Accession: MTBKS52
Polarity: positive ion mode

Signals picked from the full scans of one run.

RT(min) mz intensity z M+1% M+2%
0.93 514.142 4.8e1 - - -
0.94 696.223 1.0e2 - - -
0.94 441.103 9.5e1 - - -
0.94 448.178 8.2e1 - - -
0.95 366.118 1.3e2 - - -
0.95 643.182 7.6e1 - - -
0.95 613.157 5.4e1 - - -
0.95 381.552 3.1e1 - - -
0.96 169.022 4.2e1 - - -
0.96 1543.329 1.1e2 - - -
0.97 455.126 1.3e2 - - -
0.97 1185.296 5.0e1 1 52 -
0.98 525.174 4.9e1 - - -
0.98 157.022 3.6e1 - - -
0.99 261.060 1.1e2 - - -
0.99 797.148 1.0e2 - - -
0.99 843.148 7.0e1 1 30 -
0.99 463.076 6.5e1 - - -
0.99 184.076 3.5e1 - - -
0.99 1141.302 2.6e1 - - -
1.00 499.117 5.5e1 - - -
1.00 897.091 4.7e1 - - -
1.01 491.203 4.6e1 - - -
1.01 1321.156 2.2e1 - - -
1.02 776.115 4.2e1 - - -
1.03 1559.245 1.6e1 - - -
1.03 1656.239 1.0e1 - - -
1.04 489.208 9.3e1 - - -
1.04 724.204 7.9e1 - - -
1.04 276.129 2.3e1 - - -
1.06 805.204 1.2e2 - - -
1.06 134.048 7.3e1 - - -
1.06 1065.321 5.4e1 - - -
1.06 777.133 3.2e1 - - -
1.07 275.998 5.0e1 - - -
1.07 558.097 4.1e1 - - -
1.07 127.045 8.9e1 - - -
1.07 738.170 6.9e1 - - -
1.07 305.148 2.9e1 - - -
1.07 109.031 1.3e1 - - -
1.08 157.015 3.1e1 - - -
1.08 335.068 2.8e1 - - -
1.09 1147.259 1.0e1 - - -
1.11 129.019 4.8e1 - - -
1.11 501.025 3.5e1 - - -
1.12 603.091 1.5e1 - - -
1.13 626.071 1.4e1 - - -
1.14 111.008 2.5e1 - - -
1.14 462.176 1.9e1 - - -
1.15 133.032 1.0e1 - - -
1.16 463.068 5.4e1 - - -
1.16 134.052 3.7e1 - - -
1.16 286.075 8.1e0 - - -
1.17 189.049 3.1e1 - - -
1.17 324.023 1.9e1 - - -
1.17 116.074 1.7e1 - - -
1.17 171.029 1.2e1 - - -
1.17 395.094 1.1e1 - - -
1.18 130.051 9.2e1 - - -
1.18 127.044 6.8e1 - - -
1.18 109.033 1.3e1 - - -
1.18 337.069 2.2e1 - - -
1.19 139.047 2.8e1 - - -
1.19 143.039 2.4e1 - - -
1.19 493.005 9.1e0 - - -
1.20 276.000 3.9e1 - - -
1.21 129.021 4.4e1 - - -
1.21 111.043 1.5e1 - - -
1.22 476.158 3.4e1 - - -
1.22 738.165 2.7e1 - - -
1.22 433.034 1.6e1 - - -
1.23 493.997 1.4e1 - - -
1.23 363.005 5.5e1 - - -
1.23 134.052 3.0e1 - - -
1.23 602.090 8.1e0 - - -
1.24 127.044 6.6e1 - - -
1.24 490.193 4.5e1 - - -
1.25 276.124 1.0e2 - - -
1.26 105.114 1.7e1 - - -
1.28 489.199 3.3e1 - - -
1.28 120.069 1.4e1 - - -
1.30 127.041 4.7e1 - - -
1.31 460.208 1.2e2 - - -
1.31 514.134 6.9e1 - - -
1.31 396.041 3.7e1 - - -
1.32 152.063 8.8e1 - - -
1.32 145.053 3.0e1 - - -
1.32 544.090 2.8e1 - - -
1.33 503.220 7.2e1 - - -
1.33 124.038 6.0e1 - - -
1.33 157.021 5.1e1 - - -
1.33 143.040 2.8e1 - - -
1.33 101.027 2.3e1 - - -
1.33 494.036 1.7e1 - - -
1.34 146.095 8.1e1 - - -
1.34 147.076 4.4e1 - - -
1.34 604.065 1.4e1 - - -
1.35 281.031 9.0e0 - - -
1.36 116.038 1.3e1 - - -
1.37 127.042 5.2e1 - - -
1.38 215.018 1.0e1 - - -
1.39 383.085 6.8e1 - - -
1.39 134.043 2.7e1 - - -
1.39 141.965 2.5e1 - - -
1.39 184.092 1.1e1 - - -
1.40 104.055 4.7e1 - - -
1.40 133.038 1.0e2 - - -
1.40 189.050 3.6e1 - - -
1.41 360.156 1.5e1 - - -
1.41 428.019 1.4e1 - - -
1.41 149.053 1.3e1 - - -
1.41 837.141 1.2e1 - - -
1.42 276.002 3.5e1 - - -
1.42 408.000 2.2e1 - - -
1.42 120.065 1.0e1 - - -
1.43 158.967 1.8e1 - - -
1.43 279.033 1.3e1 - - -
1.43 101.023 1.1e1 - - -
1.43 171.022 8.1e0 - - -
1.45 599.069 7.1e0 - - -
1.47 588.085 4.3e1 - - -
1.47 125.027 3.4e1 - - -
1.47 392.990 1.3e1 - - -
1.48 123.059 2.0e1 - - -
1.48 335.081 5.1e0 - - -
1.49 227.022 4.8e1 - - -
1.49 441.000 2.8e1 - - -
1.49 170.015 1.2e1 - - -
1.50 247.134 2.1e1 - - -
1.51 147.081 3.5e1 - - -
1.51 348.074 4.9e1 - - -
1.51 102.053 1.4e1 - - -
1.51 110.008 6.1e0 - - -
1.52 365.106 5.9e1 - - -
1.52 141.962 1.6e1 - - -
1.52 140.005 1.4e1 - - -
1.52 304.142 8.1e0 - - -
1.53 437.987 1.3e2 - - -
1.53 442.972 1.7e1 - - -
1.54 438.986 1.2e2 1 24 -
1.54 544.078 7.7e1 - - -
1.54 111.012 7.0e1 - - -
1.54 163.066 9.1e0 - - -
1.55 157.018 7.0e1 - - -
1.56 544.090 5.5e1 - - -
1.56 203.060 1.5e1 - - -
1.56 138.054 9.1e0 - - -
1.56 589.063 6.3e1 - - -
1.56 314.954 5.9e0 - - -
1.57 165.055 2.3e1 - - -
1.58 133.053 1.2e1 - - -
1.60 115.040 1.6e1 - - -
1.61 129.018 3.7e1 - - -
1.61 604.021 5.1e0 - - -
1.62 158.970 2.6e1 - - -
1.62 182.088 8.1e1 - - -
1.62 293.585 1.5e1 - - -
1.62 120.076 8.1e0 - - -
1.62 224.072 3.0e0 - - -
1.63 276.002 3.5e1 - - -
1.63 123.050 1.1e1 - - -
1.63 275.060 6.1e0 - - -
1.63 146.081 4.1e0 - - -
1.64 179.070 5.1e0 - - -
1.64 406.005 4.1e0 - - -
1.65 674.176 3.9e1 - - -
1.66 246.134 1.3e1 - - -
1.66 133.053 6.5e0 - - -
1.66 117.019 6.1e0 - - -
1.67 141.966 3.6e1 - - -
1.67 133.067 9.1e0 - - -
1.68 130.055 1.0e2 - - -
1.68 120.066 8.1e0 - - -
1.68 163.056 7.1e0 - - -
1.68 362.088 5.8e0 - - -
1.69 189.048 2.0e1 - - -
1.69 439.106 1.6e1 - - -
1.69 169.021 1.2e1 - - -
1.70 348.074 6.6e1 - - -
1.71 157.018 1.7e1 - - -
1.71 391.041 9.9e0 - - -
1.72 348.083 6.9e1 - - -
1.72 104.105 3.8e1 - - -
1.72 152.072 1.3e1 - - -
1.72 675.165 1.2e1 - - -
1.73 113.966 2.2e1 - - -
1.73 102.059 1.3e1 - - -
1.73 664.111 7.1e0 - - -
1.74 158.971 4.0e1 - - -
1.74 136.082 3.1e1 - - -
1.74 170.089 3.0e1 - - -
1.75 128.955 2.6e1 - - -
1.75 169.014 1.2e1 - - -
1.76 111.035 1.1e1 - - -
1.77 150.066 9.4e0 - - -
1.78 277.055 2.7e1 - - -
1.78 148.064 3.3e1 - - -
1.78 127.041 2.0e1 - - -
1.78 145.046 1.7e1 - - -
1.79 556.148 7.5e1 - - -
